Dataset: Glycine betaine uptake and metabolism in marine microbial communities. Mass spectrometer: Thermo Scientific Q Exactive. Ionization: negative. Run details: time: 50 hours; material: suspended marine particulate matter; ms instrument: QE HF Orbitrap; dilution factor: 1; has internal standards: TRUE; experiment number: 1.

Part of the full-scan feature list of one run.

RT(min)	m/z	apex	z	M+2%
9.37	303.9796	7.4e4	-	-
9.37	354.9862	6.5e4	-	-
9.37	330.4814	5.6e4	-	-
9.37	299.9856	5.2e4	-	-
9.37	242.1037	4.1e4	-	-
9.39	112.9219	2.1e5	-	-
9.39	80.0241	5.0e4	-	-
9.40	97.9719	1.5e5	-	-
9.40	135.0440	3.8e4	-	-
9.42	244.0825	8.8e5	1	-
9.42	160.0621	4.3e4	-	-
9.42	150.0550	4.1e4	-	-
9.44	184.0066	3.5e5	-	-
9.44	110.9248	2.8e5	-	-
9.44	90.0085	1.9e5	-	-
9.44	93.0082	1.4e5	-	-
9.44	112.9844	1.3e5	-	-
9.44	116.0243	9.2e4	-	-
9.44	107.0370	6.5e4	-	-
9.44	133.0590	6.2e4	-	-
9.47	146.8657	3.3e5	-	-
9.47	144.8686	3.1e5	-	-
9.47	148.8628	1.4e5	-	-
9.47	191.0191	1.3e5	-	-
9.48	152.9948	3.7e5	-	-
9.48	136.8620	3.1e5	-	-
9.48	232.9245	1.0e5	-	-
9.48	282.0845	1.0e5	-	-
9.50	132.8667	8.4e5	-	-
9.50	60.8693	3.3e5	-	-
9.50	134.8825	3.3e5	-	-
9.50	286.9119	1.6e5	-	-
9.50	224.9716	1.4e5	-	-
9.51	208.9341	3.7e5	-	-
9.51	249.9376	1.9e5	-	-
9.51	92.9587	1.7e5	-	-
9.51	61.0357	1.6e5	-	-
9.51	210.9311	1.5e5	-	-
9.51	262.9330	1.4e5	-	-
9.51	132.8991	1.4e5	-	-
9.51	224.9586	1.0e5	-	-
9.51	108.9363	8.9e4	-	-
9.51	152.8827	8.2e4	-	-
9.51	138.8591	7.3e4	-	-
9.51	150.8857	7.1e4	-	-
9.53	155.9101	7.7e5	-	-
9.53	157.9073	7.5e5	-	-
9.53	61.0165	7.0e5	-	-
9.53	247.9406	2.2e5	-	-
9.54	174.8280	5.5e5	-	-
9.54	61.0174	3.6e5	-	-
9.54	65.0133	3.0e5	-	-
9.54	187.0607	2.2e5	-	-
9.54	150.0663	2.2e5	-	-
9.54	88.0027	2.0e5	-	-
9.54	176.8252	1.8e5	-	-
9.54	293.1759	1.7e5	-	-
9.54	189.0773	1.3e5	-	-
9.54	102.0548	8.9e4	-	-
9.56	167.8358	6.5e5	-	-
9.56	171.8303	5.0e5	-	-
9.57	61.0013	5.4e5	-	-
9.57	115.0753	4.7e5	-	-
9.57	123.9009	3.2e5	-	-
9.57	74.9606	1.2e5	-	-
9.59	346.8719	2.8e5	-	-
9.59	96.9588	1.9e5	-	-
9.59	114.9350	1.8e5	-	-
9.59	348.8695	1.8e5	-	-
9.59	121.0988	1.6e5	-	-
9.59	114.0549	1.5e5	-	-
9.59	284.2678	1.1e5	-	-
9.61	61.1144	8.7e5	-	-
9.61	60.8696	8.5e5	-	-
9.61	61.0358	3.3e5	-	-
9.61	125.8987	1.5e5	-	-
9.62	116.9274	7.2e5	-	-
9.62	227.9004	2.3e5	-	-
9.62	188.9944	1.2e5	-	-
9.65	101.0232	1.5e5	-	-
9.65	116.9333	1.3e5	-	-
9.65	164.0345	1.2e5	-	-
9.67	61.0269	2.9e5	-	-
9.68	60.9791	2.9e5	-	-
9.68	199.1698	1.2e5	-	-
9.70	96.9589	1.1e5	-	-
9.72	129.0910	1.8e5	-	-
9.72	61.0098	1.3e5	-	-
9.73	166.0535	6.5e5	-	-
9.73	172.9572	1.8e5	-	-
9.75	114.9351	2.9e5	-	-
9.75	60.9783	2.1e5	-	-
9.75	103.9977	7.4e4	-	-
9.76	61.0358	3.2e5	-	-
9.78	118.0399	4.5e5	-	-
9.78	133.0509	2.6e5	-	-
9.78	147.0667	2.2e5	-	-
9.78	107.0239	1.3e5	-	-
9.79	132.0556	9.6e5	-	-
9.79	145.0509	6.9e5	-	-
9.79	131.0353	3.9e5	-	-
9.79	120.0556	3.9e5	-	-
9.79	130.0399	3.7e5	-	-
9.79	121.0508	3.2e5	-	-
9.79	105.0446	3.0e5	-	-
9.79	163.0616	2.6e5	-	-
9.79	159.0666	2.4e5	-	-
9.79	186.0778	2.4e5	-	-
9.79	150.0663	2.3e5	-	-
9.79	175.0616	1.5e5	-	-
9.81	75.0075	9.5e5	-	-
9.81	82.0286	3.5e5	-	-
9.81	123.0552	3.4e5	-	-
9.81	114.0185	2.6e5	-	-
9.81	122.0348	2.5e5	-	-
9.81	74.0234	2.5e5	-	-
9.81	124.0505	2.5e5	-	-
9.81	102.0548	1.7e5	-	-
9.81	97.0395	1.6e5	-	-
9.81	213.0727	1.6e5	-	-
9.81	138.0662	1.3e5	-	-
9.82	87.0439	5.0e5	-	-
9.82	61.0269	3.0e5	-	-
9.82	171.1382	2.8e5	-	-
9.86	129.0182	6.6e5	-	-
9.86	203.0920	2.3e5	-	-
9.86	194.9051	1.5e5	-	-
9.87	60.8696	8.5e5	-	-
9.87	78.9176	1.8e5	-	-
9.89	149.0447	2.8e5	-	-
9.90	61.0020	5.7e5	-	-
9.90	253.0929	5.0e5	-	-
9.90	143.1067	3.0e5	-	-
9.90	85.0283	2.9e5	-	-
9.90	205.1592	1.9e5	-	-
9.90	162.9592	1.5e5	-	-
9.94	71.0126	8.3e5	-	-
9.94	96.9588	1.8e5	-	-
9.95	80.9155	2.2e5	-	-
9.97	72.9918	1.4e5	-	-
9.98	138.0186	2.1e5	-	-
9.98	167.0567	1.7e5	-	-
9.98	222.9145	1.6e5	-	-
9.98	92.0494	1.5e5	-	-
10.00	246.9297	1.9e5	-	-
10.00	156.9422	1.7e5	-	-
10.02	132.9832	1.6e5	-	-
10.03	214.0804	1.8e5	-	-
10.03	215.0737	1.7e5	-	-
10.03	280.9058	1.2e5	-	-
10.05	180.9573	2.8e5	-	-
10.05	111.0552	2.2e5	-	-
10.06	65.0133	6.7e5	-	-
10.06	92.0242	6.0e5	-	-
10.06	136.0506	6.0e5	-	-
10.06	120.0556	5.4e5	-	-
10.06	68.0129	5.2e5	-	-
10.06	131.0353	4.6e5	-	-
10.06	171.0667	4.4e5	-	-
10.06	148.0506	4.4e5	-	-
10.06	121.0508	4.3e5	-	-
10.06	163.0616	4.1e5	-	-
10.06	122.0348	4.1e5	-	-
10.06	133.0509	3.7e5	-	-
10.06	157.0510	3.5e5	-	-
10.06	177.0773	3.2e5	-	-
10.06	110.0347	3.1e5	-	-
10.06	95.0239	2.7e5	-	-
10.06	189.0773	2.2e5	-	-
10.06	162.0664	2.2e5	-	-
10.06	125.0344	2.0e5	-	-
10.06	198.0779	1.9e5	-	-
10.06	96.9762	1.4e5	-	-
10.06	190.0728	1.3e5	-	-
10.08	60.9570	2.3e5	-	-
10.08	117.9275	1.4e5	-	-
10.08	103.9977	8.4e4	-	-
10.09	173.0813	2.9e5	-	-
10.09	101.0344	9.9e4	-	-
10.09	137.0346	9.4e4	-	-
10.11	60.8695	8.6e5	-	-
10.12	96.9588	1.3e5	-	-
10.14	121.0283	4.3e5	-	-
10.14	92.0493	1.5e5	-	-
10.14	348.8698	1.5e5	-	-
10.15	267.0251	2.5e5	-	-
10.15	199.1696	1.2e5	-	-
10.17	116.9333	1.3e5	-	-
10.18	61.0173	6.2e5	-	-
10.18	164.0343	1.3e5	-	-
10.18	148.9609	1.1e5	-	-
10.18	267.0127	1.1e5	-	-
10.21	210.0589	1.9e5	-	-
10.23	130.0399	5.1e5	-	-
10.23	163.0616	3.4e5	-	-
10.23	227.9030	2.0e5	-	-
10.23	201.0771	1.9e5	-	-
10.23	161.0452	1.7e5	-	-
10.26	61.0043	2.3e5	-	-
10.26	75.9933	1.5e5	-	-
10.26	246.9297	1.0e5	-	-
10.26	100.0392	7.9e4	-	-
10.27	60.9745	1.5e5	-	-
10.27	96.9762	1.4e5	-	-
10.27	96.9589	1.0e5	-	-
10.29	346.8717	1.5e5	-	-
10.30	154.9465	1.3e5	-	-
10.32	87.0188	1.8e5	-	-
10.32	163.9991	1.4e5	-	-
10.32	128.0340	1.4e5	-	-
10.33	271.0042	3.6e5	-	-
10.33	189.0772	1.6e5	-	-
10.33	144.0557	1.3e5	-	-
10.33	100.0028	1.2e5	-	-
10.35	61.0165	6.2e5	-	-
10.35	79.9561	2.7e5	-	-
10.35	125.0050	8.6e4	-	-
10.36	61.0270	3.4e5	-	-
10.36	208.9845	1.4e5	-	-
10.39	273.1207	1.5e5	-	-
10.41	306.0864	2.2e5	-	-
10.41	117.0183	1.5e5	-	-
10.42	61.9982	1.9e5	-	-
10.44	60.9474	4.1e5	-	-
10.44	61.0358	3.1e5	-	-
10.44	213.0728	1.5e5	-	-
10.44	256.2361	1.1e5	-	-
10.46	60.8696	7.9e5	-	-
10.46	186.0778	2.6e5	-	-
10.46	173.0822	2.0e5	-	-
10.46	88.0027	1.3e5	-	-
10.47	244.0670	1.3e5	-	-
10.47	135.9441	9.7e4	-	-
10.49	337.9061	7.1e5	-	-
10.49	339.9040	4.1e5	-	-
10.49	101.0232	1.4e5	-	-
10.49	346.8720	1.1e5	-	-
10.50	187.0613	1.5e5	-	-
10.50	107.0239	1.5e5	-	-
10.50	101.0344	1.1e5	-	-
10.52	289.0696	1.8e5	-	-
10.52	76.9901	1.7e5	-	-
10.52	182.0744	1.2e5	-	-
10.53	210.0588	1.1e5	-	-
10.55	275.0750	1.6e5	-	-
10.58	132.9832	2.0e5	-	-
10.58	80.0105	1.9e5	-	-
10.59	174.0764	3.6e5	-	-
10.59	61.0080	2.0e5	-	-
10.59	111.0552	1.8e5	-	-
10.59	125.8990	1.0e5	-	-
10.61	145.0509	6.1e5	-	-
10.61	134.0349	3.6e5	-	-
10.61	60.9788	3.1e5	-	-
10.61	81.0445	2.7e5	-	-
10.61	124.0504	2.0e5	-	-
10.61	110.0347	1.9e5	-	-
10.61	100.0392	1.6e5	-	-
10.61	227.9031	1.4e5	-	-
10.61	162.9590	1.1e5	-	-
10.63	165.0396	2.2e5	-	-
10.66	118.0498	1.7e5	-	-
10.67	60.8696	8.2e5	-	-
10.67	116.9274	7.8e5	-	-
10.67	116.9333	1.2e5	-	-
10.67	137.0346	1.1e5	-	-
10.69	345.1306	4.8e5	-	-
10.69	189.0764	2.6e5	-	-
10.69	129.0910	1.4e5	-	-
10.70	175.0607	3.0e5	-	-
10.70	133.0509	2.3e5	-	-
10.70	103.9977	1.8e5	-	-
10.70	301.1407	1.7e5	-	-
10.70	234.1344	1.6e5	-	-
10.70	149.0459	1.2e5	-	-
10.72	173.9567	7.3e5	-	-
10.72	96.9762	6.7e5	-	-
10.72	208.9341	3.4e5	-	-
10.72	155.9460	3.1e5	-	-
10.72	194.9393	1.7e5	-	-
10.72	77.9684	1.3e5	-	-
10.73	232.9245	7.0e5	-	-
10.73	310.9022	2.9e5	-	-
10.73	134.9595	2.5e5	-	-
10.73	292.8915	1.9e5	-	-
10.75	61.0174	7.9e5	-	-
10.75	194.9052	6.1e5	-	-
10.75	156.9425	2.3e5	-	-
10.75	233.9241	1.8e5	-	-
10.76	174.9540	5.0e5	-	-
10.76	78.9176	1.7e5	-	-
10.76	404.5590	1.1e5	-	-
10.78	95.9789	9.4e5	-	-
10.78	91.0208	3.7e5	-	-
10.78	114.9351	2.5e5	-	-
10.78	187.0608	1.7e5	-	-
10.78	210.9312	1.5e5	-	-
10.78	234.9211	1.1e5	-	-
10.78	125.8987	9.8e4	-	-
10.79	96.9836	2.3e5	-	-
10.79	102.0548	1.7e5	-	-
10.79	235.9536	1.3e5	-	-
10.79	134.9720	1.3e5	-	-
10.79	212.9375	1.1e5	-	-
10.81	61.0271	3.5e5	-	-
10.82	117.0181	1.5e5	-	-
10.82	117.9275	1.4e5	-	-
10.82	195.9052	1.3e5	-	-
10.84	114.9347	1.8e5	-	-
10.86	159.0657	3.3e5	-	-
10.86	61.0367	1.5e5	-	-
10.87	89.0232	1.7e5	-	-
10.89	61.1153	2.0e5	-	-
10.90	60.8696	7.6e5	-	-
10.92	293.1761	1.8e5	-	-
10.93	191.0556	1.7e5	-	-
10.95	195.0505	2.4e5	-	-
10.95	213.0727	1.7e5	-	-
10.95	164.0344	1.1e5	-	-
10.96	227.8991	2.5e5	-	-
10.96	80.9156	1.9e5	-	-
10.98	114.9351	2.5e5	-	-
10.98	60.9730	1.7e5	-	-
10.98	346.8718	1.2e5	-	-
10.98	100.0392	1.1e5	-	-
11.01	85.0283	1.3e5	-	-
11.03	133.0509	2.4e5	-	-
11.03	147.0666	1.9e5	-	-
11.03	141.0004	9.6e4	-	-
11.04	140.9645	3.0e5	-	-
11.04	198.0777	1.5e5	-	-
11.04	186.0779	1.5e5	-	-
11.06	101.0232	1.7e5	-	-
11.06	210.0590	1.4e5	-	-
11.06	199.1699	1.1e5	-	-
11.06	321.0495	1.1e5	-	-
11.06	128.0342	9.0e4	-	-
11.07	172.9761	1.4e5	-	-
11.09	88.0391	2.3e5	-	-
11.12	93.0333	6.9e5	-	-
11.12	267.0722	1.7e5	-	-
11.12	129.0909	1.4e5	-	-
11.12	137.0345	9.7e4	-	-
11.15	189.0772	1.2e5	-	-
11.19	132.9832	1.9e5	-	-
11.19	92.0493	1.5e5	-	-
11.20	91.0580	3.8e5	-	-
11.20	157.0114	1.3e5	-	-
11.20	102.0548	1.0e5	-	-
11.22	61.0269	3.4e5	-	-
11.22	95.0239	1.9e5	-	-
11.23	166.0218	1.2e5	-	-
11.25	61.0358	2.9e5	-	-
11.27	60.8696	7.5e5	-	-
11.28	312.1301	3.4e5	-	-
11.30	155.0583	8.3e5	-	-
11.30	181.0135	1.9e5	-	-
11.30	191.0556	1.3e5	-	-
11.31	80.9155	1.1e5	-	-
11.33	61.0268	3.5e5	-	-
11.33	72.9919	1.6e5	-	-
11.33	116.9333	1.5e5	-	-
11.34	72.0078	1.8e5	-	-
11.37	115.0389	2.5e5	-	-
11.37	61.0367	1.5e5	-	-
11.39	280.1039	2.8e5	-	-
11.42	145.0608	4.6e5	-	-
11.42	118.0399	3.8e5	-	-
11.42	75.9933	2.3e5	-	-
11.42	560.8755	1.4e5	-	-
11.42	280.9054	1.1e5	-	-
11.43	61.9984	2.3e5	-	-
11.43	227.9011	2.2e5	-	-
11.43	173.0453	1.2e5	-	-
11.45	145.0506	6.3e5	-	-
11.45	92.0242	5.7e5	-	-
11.45	148.0506	5.2e5	-	-
11.45	122.0348	3.9e5	-	-
11.45	157.0509	3.9e5	-	-
11.45	331.1148	3.7e5	-	-
11.45	134.0349	3.6e5	-	-
11.45	163.0614	3.5e5	-	-
11.45	159.0667	3.4e5	-	-
11.45	130.0399	3.2e5	-	-
11.45	60.9786	2.8e5	-	-
11.45	133.0509	2.4e5	-	-
11.45	150.0662	2.4e5	-	-
11.45	186.0778	2.0e5	-	-
11.45	148.9609	1.8e5	-	-
11.45	198.0777	1.8e5	-	-
11.45	138.0662	1.0e5	-	-
11.46	88.0027	2.0e5	-	-
11.46	238.9482	1.3e5	-	-
11.46	222.9145	1.3e5	-	-
11.48	172.9759	1.4e5	-	-
11.49	246.9297	1.8e5	-	-
11.49	287.1250	1.5e5	-	-
11.51	116.9274	4.8e5	-	-
11.51	180.9573	3.1e5	-	-
11.51	128.0342	1.2e5	-	-
